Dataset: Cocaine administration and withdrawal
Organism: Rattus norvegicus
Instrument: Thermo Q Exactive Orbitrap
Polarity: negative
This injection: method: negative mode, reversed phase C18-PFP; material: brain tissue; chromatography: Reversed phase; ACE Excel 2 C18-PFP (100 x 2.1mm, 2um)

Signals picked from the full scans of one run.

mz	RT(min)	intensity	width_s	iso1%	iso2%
356.0	0.53	9.3e3	2	-	-
291.1	0.54	7.5e3	2	-	-
340.1	0.54	1.9e4	2	19	12
241.1	0.54	1.2e4	2	-	-
322.1	0.54	6.4e3	4	-	-
298.1	0.55	3.0e4	3	-	-
304.1	0.55	2.6e4	2	13	5
205.0	0.55	2.4e4	2	14	-
214.9	0.55	2.1e4	2	15	10
185.0	0.55	2.0e4	2	-	-
127.0	0.55	1.6e4	3	-	-
167.0	0.55	1.6e4	2	-	-
430.1	0.55	9.3e3	2	-	-
191.0	0.55	8.2e3	2	18	-
419.0	0.55	5.7e3	2	-	-
381.1	0.55	5.6e3	3	-	-
579.1	0.56	1.5e4	2	30	16
103.1	0.57	1.3e4	4	-	-
153.0	0.58	2.8e4	2	-	-
133.0	0.58	2.5e4	2	-	-
488.7	0.58	1.7e4	2	-	-
139.0	0.58	1.4e4	2	-	-
115.1	0.58	1.3e4	3	-	-
169.1	0.58	6.5e3	3	-	-
209.1	0.58	6.1e3	3	-	-
129.0	0.59	4.1e4	4	-	-
560.0	0.59	3.6e4	2	-	-
131.1	0.59	3.4e4	2	-	-
372.0	0.59	3.3e4	2	-	-
386.9	0.59	3.0e4	2	31	-
99.0	0.59	2.8e4	4	-	-
289.1	0.59	2.6e4	7	-	-
343.0	0.59	2.5e4	2	-	-
601.0	0.59	2.1e4	2	-	-
232.1	0.59	1.6e4	2	-	-
130.1	0.59	1.3e4	2	-	-
484.8	0.59	1.1e4	3	-	-
327.0	0.59	1.0e4	2	-	-
87.0	0.59	3.8e4	2	-	-
454.0	0.59	3.3e4	5	-	-
464.6	0.59	2.8e4	3	-	-
528.7	0.59	2.8e4	3	22	-
290.1	0.59	1.7e4	2	-	-
569.7	0.59	1.6e4	2	49	-
552.8	0.59	1.6e4	2	-	-
699.7	0.59	1.4e4	2	-	-
736.8	0.59	1.3e4	3	-	-
155.0	0.59	8.9e3	4	-	-
319.2	0.59	7.0e3	3	-	-
286.1	0.59	6.3e3	1	-	-
791.7	0.59	5.8e3	2	-	-
317.2	0.59	5.7e3	3	-	-
714.7	0.60	3.8e4	2	-	-
574.8	0.60	3.4e4	2	-	-
636.7	0.60	3.3e4	3	-	-
592.9	0.60	2.9e4	3	-	-
876.7	0.60	2.9e4	1	-	-
633.9	0.60	2.8e4	2	22	-
770.7	0.60	2.7e4	2	50	-
813.7	0.60	2.6e4	2	-	-
856.8	0.60	2.6e4	2	-	-
255.1	0.60	1.8e4	3	25	-
313.1	0.60	1.5e4	1	-	-
908.8	0.60	1.5e4	4	-	-
973.8	0.60	1.4e4	2	49	-
910.6	0.60	1.3e4	2	-	-
862.0	0.60	1.3e4	2	-	-
189.2	0.60	1.2e4	3	-	-
312.1	0.60	1.1e4	1	-	-
114.0	0.60	9.0e3	3	-	-
772.3	0.60	8.1e3	2	-	-
355.3	0.60	8.1e3	2	-	-
291.2	0.60	6.9e3	2	-	-
638.8	0.60	6.4e3	2	-	-
895.9	0.61	4.1e4	2	49	-
241.1	0.61	4.0e4	2	-	-
799.9	0.61	3.8e4	2	-	-
702.6	0.61	3.7e4	4	-	-
610.7	0.61	3.3e4	5	-	-
800.8	0.61	3.2e4	2	80	-
617.9	0.61	3.2e4	2	63	-
701.9	0.61	3.2e4	2	36	-
667.0	0.61	3.1e4	2	55	-
941.8	0.61	3.0e4	2	-	-
567.5	0.61	2.8e4	3	-	-
754.8	0.61	2.8e4	2	-	-
937.7	0.61	2.7e4	4	-	-
940.9	0.61	2.6e4	4	-	-
755.8	0.61	2.5e4	2	-	-
111.1	0.61	2.4e4	2	-	-
463.2	0.61	2.4e4	2	-	-
127.1	0.61	2.3e4	2	-	-
679.7	0.61	2.2e4	2	54	-
995.9	0.61	2.2e4	6	-	-
994.0	0.61	2.1e4	4	64	-
863.0	0.61	2.1e4	2	-	-
820.7	0.61	1.9e4	3	-	-
778.9	0.61	1.7e4	2	-	-
160.1	0.61	1.6e4	2	-	-
887.0	0.61	1.5e4	2	-	-
